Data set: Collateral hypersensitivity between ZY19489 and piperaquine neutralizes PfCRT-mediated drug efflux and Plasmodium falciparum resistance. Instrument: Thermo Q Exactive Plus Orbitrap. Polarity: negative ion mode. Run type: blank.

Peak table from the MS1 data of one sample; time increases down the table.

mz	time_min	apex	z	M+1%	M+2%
492.407	20.34	4.5e4	-	-	-
302.190	20.35	3.0e5	1	20	31
537.429	20.35	2.6e5	1	37	-
380.293	20.35	1.6e5	-	-	-
255.209	20.35	1.6e5	-	-	-
424.272	20.35	1.3e5	-	-	-
533.434	20.35	9.1e4	-	-	-
313.222	20.35	8.9e4	-	-	-
509.325	20.35	6.3e4	-	-	-
426.243	20.35	6.1e4	-	-	-
371.257	20.36	3.8e5	-	-	-
375.237	20.36	3.1e5	-	-	-
309.256	20.36	2.2e5	-	-	-
345.233	20.36	1.7e5	-	-	-
373.264	20.36	1.6e5	-	-	-
383.329	20.36	1.2e5	-	-	-
401.267	20.36	1.0e5	-	-	-
347.212	20.36	9.0e4	-	-	-
475.235	20.36	8.5e4	-	-	-
472.413	20.36	6.7e4	-	-	-
368.282	20.36	5.6e4	-	-	-
443.350	20.36	5.1e4	-	-	-
482.333	20.36	4.7e4	-	-	-
568.508	20.37	4.0e5	1	43	-
272.224	20.37	2.8e5	1	17	-
431.342	20.37	2.7e5	1	27	32
439.275	20.37	2.6e5	1	30	33
461.304	20.37	1.6e5	-	-	-
529.349	20.37	1.5e5	-	-	-
341.282	20.37	1.4e5	-	-	-
347.272	20.37	1.1e5	-	-	-
630.562	20.37	1.1e5	-	-	-
459.301	20.37	8.0e4	-	-	-
308.201	20.37	6.6e4	-	-	-
388.283	20.37	6.5e4	-	-	-
346.204	20.37	6.0e4	-	-	-
400.284	20.37	5.4e4	-	-	-
470.333	20.37	5.3e4	-	-	-
391.275	20.38	3.9e5	1	22	32
416.278	20.38	3.2e5	-	-	-
485.234	20.38	1.9e5	-	-	-
386.304	20.38	1.5e5	-	-	-
444.309	20.38	1.3e5	-	-	-
418.244	20.38	1.2e5	-	-	-
624.498	20.38	1.1e5	-	-	-
418.294	20.38	1.1e5	-	-	-
580.435	20.38	1.0e5	-	-	-
484.450	20.38	9.7e4	-	-	-
528.353	20.38	8.3e4	-	-	-
396.325	20.38	8.3e4	-	-	-
410.377	20.38	8.0e4	-	-	-
395.366	20.38	6.3e4	-	-	-
630.525	20.38	5.7e4	-	-	-
374.236	20.38	5.4e4	-	-	-
456.382	20.38	5.0e4	-	-	-
351.303	20.38	4.4e4	-	-	-
305.177	20.39	2.1e5	-	-	-
277.182	20.39	9.1e4	-	-	-
420.266	20.39	6.2e4	-	-	-
394.244	20.39	5.5e4	-	-	-
346.225	20.39	5.0e4	-	-	-
443.387	20.40	2.2e5	1	28	-
387.324	20.40	7.0e4	-	-	-
472.385	20.40	6.5e4	-	-	-
442.302	20.40	5.9e4	-	-	-
619.438	20.41	1.2e5	-	-	-
335.243	20.41	1.2e5	-	-	-
457.292	20.41	7.8e4	-	-	-
384.233	20.41	7.3e4	-	-	-
417.290	20.41	5.9e4	-	-	-
398.256	20.42	1.9e5	-	-	-
377.295	20.42	9.2e4	-	-	-
331.240	20.42	6.8e4	-	-	-
267.209	20.43	3.5e5	1	19	-
456.390	20.43	1.8e5	-	-	-
307.160	20.43	1.7e5	-	-	-
457.330	20.43	1.6e5	1	34	-
416.303	20.43	1.5e5	-	-	-
410.304	20.43	9.4e4	-	-	-
544.471	20.43	7.0e4	-	-	-
466.319	20.43	6.1e4	-	-	-
436.320	20.43	5.8e4	-	-	-
438.335	20.43	5.2e4	-	-	-
511.449	20.43	5.1e4	-	-	-
808.517	20.43	4.4e4	-	-	-
373.235	20.43	4.4e4	-	-	-
424.345	20.44	2.9e5	1	29	-
370.273	20.44	1.2e5	-	-	-
411.361	20.44	1.1e5	-	-	-
424.392	20.44	9.4e4	-	-	-
291.180	20.44	8.9e4	-	-	-
428.267	20.44	6.1e4	-	-	-
399.360	20.44	5.2e4	-	-	-
413.339	20.44	5.0e4	-	-	-
257.167	20.44	4.4e4	-	-	-
262.182	20.45	4.2e5	1	18	-
320.224	20.45	3.6e5	1	19	-
392.246	20.45	3.0e5	1	26	-
466.367	20.45	2.6e5	1	27	-
408.260	20.45	1.7e5	-	-	-
407.263	20.45	8.2e4	-	-	-
295.204	20.45	5.4e4	-	-	-
320.182	20.45	5.2e4	-	-	-
539.445	20.45	5.1e4	-	-	-
500.372	20.45	4.8e4	-	-	-
512.445	20.45	4.5e4	-	-	-
333.233	20.46	1.7e5	-	-	-
491.361	20.46	1.5e5	1	28	-
336.303	20.46	1.4e5	-	-	-
297.256	20.46	1.2e5	-	-	-
445.322	20.46	1.1e5	-	-	-
323.272	20.46	8.0e4	-	-	-
486.429	20.46	7.4e4	-	-	-
460.291	20.46	6.9e4	-	-	-
556.471	20.46	6.5e4	-	-	-
304.193	20.46	6.4e4	-	-	-
335.230	20.46	5.9e4	-	-	-
279.245	20.46	5.9e4	-	-	-
566.419	20.46	5.8e4	-	-	-
359.293	20.46	5.6e4	-	-	-
349.287	20.46	5.1e4	-	-	-
452.359	20.46	4.5e4	-	-	-
526.461	20.47	3.3e5	1	34	-
375.243	20.47	3.1e5	1	18	32
411.324	20.47	1.6e5	-	-	-
417.298	20.47	1.3e5	-	-	-
315.255	20.47	8.7e4	-	-	-
386.276	20.47	8.5e4	-	-	-
454.356	20.47	8.0e4	-	-	-
441.290	20.47	7.6e4	-	-	-
466.338	20.47	6.5e4	-	-	-
413.376	20.47	6.3e4	-	-	-
461.340	20.47	5.8e4	-	-	-
271.192	20.47	4.7e4	-	-	-
480.418	20.47	4.6e4	-	-	-
298.240	20.48	2.0e5	-	-	-
385.345	20.48	1.9e5	1	27	-
554.492	20.48	1.5e5	-	-	-
508.413	20.48	9.1e4	-	-	-
381.314	20.48	6.8e4	-	-	-
441.254	20.48	5.9e4	-	-	-
432.288	20.48	5.0e4	-	-	-
465.299	20.49	3.9e5	1	24	-
297.154	20.49	3.9e5	1	16	-
437.340	20.49	2.9e5	1	26	-
384.277	20.49	1.5e5	-	-	-
364.262	20.49	7.6e4	-	-	-
482.314	20.49	4.7e4	-	-	-
394.334	20.50	7.1e4	-	-	-
445.309	20.50	5.8e4	-	-	-
438.307	20.50	5.3e4	-	-	-
422.340	20.50	5.1e4	-	-	-
510.429	20.50	4.9e4	-	-	-
337.209	20.51	7.5e4	-	-	-
321.220	20.51	5.8e4	-	-	-
345.277	20.51	5.0e4	-	-	-
301.251	20.51	4.7e4	-	-	-
346.204	20.51	4.6e4	-	-	-
405.315	20.52	2.8e5	1	20	-
374.235	20.52	1.2e5	-	-	-
333.228	20.52	9.5e4	-	-	-
410.366	20.52	7.8e4	-	-	-
352.214	20.52	5.6e4	-	-	-
300.238	20.52	5.1e4	-	-	-
404.282	20.53	3.8e5	1	26	-
463.302	20.53	2.7e5	-	-	-
335.212	20.53	2.5e5	-	-	-
462.306	20.53	1.4e5	-	-	-
404.319	20.53	4.9e4	-	-	-
356.265	20.53	4.6e4	-	-	-
443.306	20.53	4.3e4	-	-	-
554.528	20.54	2.4e5	1	35	-
254.250	20.54	2.3e5	-	-	-
464.304	20.54	1.9e5	1	24	-
440.259	20.54	1.9e5	1	29	35
524.380	20.54	1.6e5	-	-	-
362.235	20.54	1.5e5	-	-	-
494.398	20.54	1.5e5	1	30	-
400.308	20.54	1.4e5	-	-	-
372.277	20.54	1.3e5	-	-	-
254.177	20.54	9.0e4	-	-	-
375.238	20.54	5.6e4	-	-	-
433.249	20.54	4.8e4	-	-	-
540.403	20.54	4.8e4	-	-	-
368.246	20.54	4.0e5	1	20	-
441.371	20.54	2.2e5	1	24	-
250.182	20.54	1.7e5	-	-	-
537.393	20.54	1.2e5	-	-	-
507.345	20.54	8.3e4	-	-	-
404.222	20.54	6.0e4	-	-	-
295.240	20.54	6.0e4	-	-	-
467.278	20.54	4.8e4	-	-	-
494.362	20.54	4.8e4	-	-	-
507.418	20.54	4.6e4	-	-	-
313.182	20.55	3.4e5	1	22	-
423.288	20.55	2.2e5	1	25	-
326.199	20.55	2.0e5	-	-	-
378.230	20.55	1.7e5	1	26	-
531.364	20.55	9.3e4	-	-	-
316.170	20.55	9.1e4	-	-	-
362.271	20.55	8.4e4	-	-	-
372.232	20.55	5.9e4	-	-	-
442.294	20.55	5.5e4	-	-	-
408.241	20.55	5.5e4	-	-	-
267.197	20.55	5.2e4	-	-	-
473.340	20.55	4.9e4	-	-	-
433.389	20.55	4.6e4	-	-	-
434.293	20.55	4.4e4	-	-	-
467.314	20.56	1.4e5	-	-	-
375.280	20.56	7.0e4	-	-	-
407.293	20.57	3.4e5	1	23	-
371.329	20.57	2.8e5	1	18	-
433.309	20.57	2.4e5	1	28	-
401.259	20.57	1.6e5	-	-	-
373.264	20.57	1.6e5	-	-	-
493.330	20.57	1.3e5	-	-	-
475.319	20.57	1.2e5	-	-	-
437.376	20.57	9.7e4	-	-	-
410.293	20.57	8.7e4	-	-	-
279.234	20.57	6.9e4	-	-	-
436.291	20.57	6.9e4	-	-	-
334.204	20.57	5.2e4	-	-	-
350.254	20.57	4.9e4	-	-	-
443.270	20.57	4.9e4	-	-	-
433.358	20.57	4.7e4	-	-	-
375.261	20.57	4.6e4	-	-	-
394.281	20.57	4.4e4	-	-	-
305.177	20.58	1.5e5	-	-	-
372.241	20.58	1.4e5	-	-	-
420.277	20.58	1.2e5	-	-	-
374.248	20.58	6.8e4	-	-	-
433.346	20.58	6.2e4	-	-	-
299.224	20.58	6.2e4	-	-	-
403.256	20.58	5.7e4	-	-	-
352.324	20.58	5.0e4	-	-	-
482.398	20.58	4.5e4	-	-	-
399.243	20.58	4.5e4	-	-	-
418.262	20.58	4.3e4	-	-	-
446.276	20.59	4.2e5	1	19	-
445.279	20.59	2.0e5	-	-	-
285.227	20.59	7.5e4	-	-	-
489.335	20.59	7.0e4	-	-	-
320.201	20.59	6.4e4	-	-	-
498.357	20.59	4.6e4	-	-	-
398.293	20.60	2.0e5	-	-	-
403.275	20.60	1.1e5	-	-	-
447.325	20.60	9.1e4	-	-	-
399.361	20.60	8.8e4	-	-	-
535.377	20.60	8.2e4	-	-	-
477.371	20.60	8.2e4	-	-	-
426.288	20.60	8.1e4	-	-	-
263.166	20.60	6.7e4	-	-	-
447.309	20.60	6.1e4	-	-	-
460.309	20.60	5.1e4	-	-	-
587.428	20.60	4.9e4	-	-	-
410.312	20.60	4.7e4	-	-	-
422.255	20.60	4.3e4	-	-	-
399.305	20.61	2.5e5	-	-	-
389.283	20.61	1.9e5	1	34	30
491.351	20.61	1.3e5	-	-	-
439.275	20.61	1.3e5	-	-	-
407.251	20.61	5.2e4	-	-	-
454.302	20.61	4.4e4	-	-	-
366.266	20.62	1.9e5	1	23	-
443.314	20.62	1.4e5	-	-	-
468.346	20.62	8.5e4	-	-	-
540.476	20.62	6.6e4	-	-	-
526.388	20.62	4.8e4	-	-	-
495.309	20.62	4.7e4	-	-	-
450.336	20.62	4.7e4	-	-	-
508.377	20.62	4.5e4	-	-	-
509.325	20.62	4.4e4	-	-	-
271.229	20.63	3.3e5	1	17	-
452.388	20.63	2.4e5	1	31	-
429.371	20.63	1.6e5	1	26	-
311.235	20.63	5.0e4	-	-	-
368.282	20.63	4.7e4	-	-	-
407.257	20.63	4.6e4	-	-	-
402.288	20.64	8.8e4	-	-	-
533.434	20.64	7.4e4	-	-	-
472.413	20.64	6.8e4	-	-	-
524.445	20.64	5.9e4	-	-	-
420.325	20.64	5.6e4	-	-	-
503.315	20.64	4.4e4	-	-	-
473.220	20.65	3.9e5	-	-	-
477.335	20.65	3.1e5	1	27	-
256.193	20.65	2.5e5	-	-	-
354.322	20.65	7.9e4	-	-	-
383.265	20.65	5.2e4	-	-	-
345.277	20.65	4.9e4	-	-	-
321.220	20.65	4.5e4	-	-	-
417.314	20.65	4.4e4	-	-	-
322.240	20.66	2.7e5	1	19	-
439.356	20.66	1.9e5	1	26	-
433.249	20.66	1.2e5	-	-	-
429.327	20.66	1.2e5	-	-	-
454.331	20.66	1.0e5	-	-	-
363.303	20.66	7.8e4	-	-	-
547.360	20.66	5.8e4	-	-	-
349.228	20.66	5.8e4	-	-	-
375.243	20.66	4.6e4	-	-	-
459.325	20.66	4.6e4	-	-	-
498.429	20.67	3.3e5	-	-	-
420.361	20.67	1.8e5	1	26	-
390.339	20.67	1.2e5	-	-	-
455.270	20.67	1.0e5	-	-	-
332.261	20.67	8.1e4	-	-	-
556.435	20.67	8.0e4	-	-	-
428.259	20.67	7.4e4	-	-	-
461.325	20.67	6.8e4	-	-	-
561.448	20.67	6.3e4	-	-	-
344.225	20.67	6.2e4	-	-	-
471.265	20.67	5.5e4	-	-	-
522.393	20.67	4.6e4	-	-	-
452.323	20.67	4.6e4	-	-	-
424.320	20.67	4.4e4	-	-	-
452.304	20.68	9.3e4	-	-	-
261.198	20.68	7.8e4	-	-	-
554.419	20.68	5.7e4	-	-	-
452.359	20.68	5.5e4	-	-	-
424.309	20.68	4.3e4	-	-	-
429.290	20.69	5.5e4	-	-	-
347.272	20.69	5.4e4	-	-	-
388.287	20.69	4.7e4	-	-	-
309.175	20.70	3.5e5	1	15	-
440.315	20.70	1.6e5	-	-	-
438.288	20.70	1.2e5	-	-	-
499.433	20.70	1.0e5	-	-	-
297.244	20.70	9.2e4	-	-	-
493.403	20.70	4.9e4	-	-	-
476.292	20.70	4.6e4	-	-	-
333.256	20.71	1.0e5	-	-	-
316.251	20.71	8.3e4	-	-	-
428.322	20.71	7.7e4	-	-	-
410.341	20.71	6.3e4	-	-	-
321.256	20.71	4.8e4	-	-	-
335.243	20.71	4.6e4	-	-	-
496.414	20.71	4.6e4	-	-	-
464.351	20.71	4.5e4	-	-	-
348.256	20.72	3.9e5	1	22	-
328.251	20.72	3.7e5	1	17	-
252.161	20.72	2.6e5	-	-	-
447.363	20.72	1.6e5	-	-	-
493.366	20.72	1.5e5	-	-	-
331.242	20.72	1.3e5	-	-	-
403.239	20.72	1.2e5	-	-	-
375.250	20.72	1.0e5	-	-	-
430.302	20.72	1.0e5	-	-	-
485.280	20.72	1.0e5	-	-	-
422.312	20.72	9.9e4	-	-	-
487.358	20.72	7.1e4	-	-	-
496.341	20.72	6.9e4	-	-	-
384.289	20.72	6.9e4	-	-	-
329.282	20.72	6.7e4	-	-	-
285.219	20.72	5.8e4	-	-	-
476.387	20.72	5.8e4	-	-	-
545.344	20.72	5.8e4	-	-	-
350.319	20.72	5.7e4	-	-	-
442.331	20.72	5.4e4	-	-	-
538.424	20.72	4.8e4	-	-	-
345.256	20.72	4.5e4	-	-	-
317.246	20.72	4.5e4	-	-	-
405.291	20.72	4.3e4	-	-	-
391.275	20.73	3.3e5	1	18	30
369.314	20.73	1.2e5	-	-	-
460.370	20.73	6.7e4	-	-	-
433.358	20.73	5.6e4	-	-	-
447.289	20.73	4.5e4	-	-	-
464.303	20.74	3.2e5	1	31	-
309.256	20.74	7.2e4	-	-	-
470.370	20.74	6.1e4	-	-	-
418.293	20.74	6.1e4	-	-	-
426.324	20.74	5.5e4	-	-	-
530.461	20.74	4.4e4	-	-	-
436.272	20.74	4.3e4	-	-	-
279.164	20.75	3.8e5	1	16	-
363.267	20.75	2.2e5	1	23	-
440.259	20.75	1.0e5	-	-	-
473.325	20.75	7.2e4	-	-	-
283.219	20.75	7.1e4	-	-	-
272.224	20.75	6.7e4	-	-	-
394.274	20.75	6.7e4	-	-	-
470.398	20.75	6.3e4	-	-	-
388.228	20.75	5.7e4	-	-	-
463.303	20.75	5.6e4	-	-	-
427.392	20.75	5.2e4	-	-	-
508.414	20.75	4.9e4	-	-	-
264.198	20.76	3.4e5	1	17	-
531.457	20.76	1.8e5	1	31	-
390.291	20.76	1.4e5	-	-	-
354.314	20.76	1.4e5	-	-	-
450.288	20.76	1.2e5	-	-	-
362.248	20.76	1.0e5	-	-	-
390.249	20.76	9.3e4	-	-	-
400.320	20.76	5.9e4	-	-	-
415.302	20.76	4.5e4	-	-	-
405.285	20.76	4.4e4	-	-	-
468.390	20.76	4.4e4	-	-	-
415.356	20.77	3.4e5	1	27	-
445.309	20.77	1.3e5	-	-	-
